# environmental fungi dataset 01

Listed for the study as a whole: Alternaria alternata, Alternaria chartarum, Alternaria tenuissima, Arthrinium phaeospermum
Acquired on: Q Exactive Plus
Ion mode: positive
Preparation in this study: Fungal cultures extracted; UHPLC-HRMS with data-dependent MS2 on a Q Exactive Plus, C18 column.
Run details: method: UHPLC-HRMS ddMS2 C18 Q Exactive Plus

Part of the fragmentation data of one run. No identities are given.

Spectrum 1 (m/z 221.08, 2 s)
      m/e Rel. Int.
===================
   61.011        39
   73.048       508
   91.058      1000
  149.045        49
  151.024        46
  167.056       183
  169.035       119
  181.071        96
  193.159        22
  195.087        47

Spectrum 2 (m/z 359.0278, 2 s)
      m/e Rel. Int.
===================
   73.047       323
   91.058       861
  232.091        60
  245.298        73
  344.977       104
  359.029      1000

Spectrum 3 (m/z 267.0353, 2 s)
      m/e Rel. Int.
===================
   66.059       589
   73.048       761
   91.058      1000
  211.027        93
  223.027       125
  227.023       332
  229.002       437
  240.949       103
  252.985       287
  267.038        76

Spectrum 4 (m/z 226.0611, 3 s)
      m/e Rel. Int.
===================
   73.048        22
   82.877        20
   91.058        37
   93.054        21
  208.033        36
  210.011        87
  210.031       134
  211.009        26
  212.009       365
  226.063      1000

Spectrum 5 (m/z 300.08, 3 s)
      m/e Rel. Int.
===================
   73.048       197
   91.058       368
   93.055       176
  226.044       107
  228.042       144
  268.000       114
  268.997       221
  269.997      1000
  284.053       325
  286.029       556

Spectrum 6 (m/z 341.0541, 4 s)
      m/e Rel. Int.
===================
   73.048       401
   75.027        29
   79.022        23
   91.058      1000
  268.979       229
  285.010       274
  303.021        48
  324.986        50
  341.055       461

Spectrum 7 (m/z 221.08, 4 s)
      m/e Rel. Int.
===================
   57.071        38
   73.048       470
   91.058      1000
  149.045        69
  165.091        38
  167.056       196
  169.035       123
  181.071       134
  193.159        48
  195.087        70

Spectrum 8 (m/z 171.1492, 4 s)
      m/e Rel. Int.
===================
   55.055       128
   69.071        69
   72.045       512
   83.086       152
   89.072       503
   97.102        14
  171.149      1000

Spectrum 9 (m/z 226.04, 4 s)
      m/e Rel. Int.
===================
   75.044        15
   91.058        20
   92.057        20
  108.867        11
  208.033        21
  210.012        39
  210.031        63
  211.010        13
  212.009       196
  226.043      1000

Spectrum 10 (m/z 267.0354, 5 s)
      m/e Rel. Int.
===================
   73.048       589
   91.058      1000
  223.026       118
  225.044       118
  227.023       370
  229.002       294
  243.020       102
  252.983       320

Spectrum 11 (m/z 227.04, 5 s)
      m/e Rel. Int.
===================
   52.948        21
   62.001        22
   64.923        23
   93.055        31
  135.117        26
  211.010        48
  211.030        23
  213.006        40
  225.044        25
  227.040      1000

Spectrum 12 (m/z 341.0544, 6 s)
      m/e Rel. Int.
===================
   61.011        21
   73.048       473
   91.058      1000
  268.978       223
  285.010       286
  299.061        20
  303.021        44
  324.987        43
  341.055       447
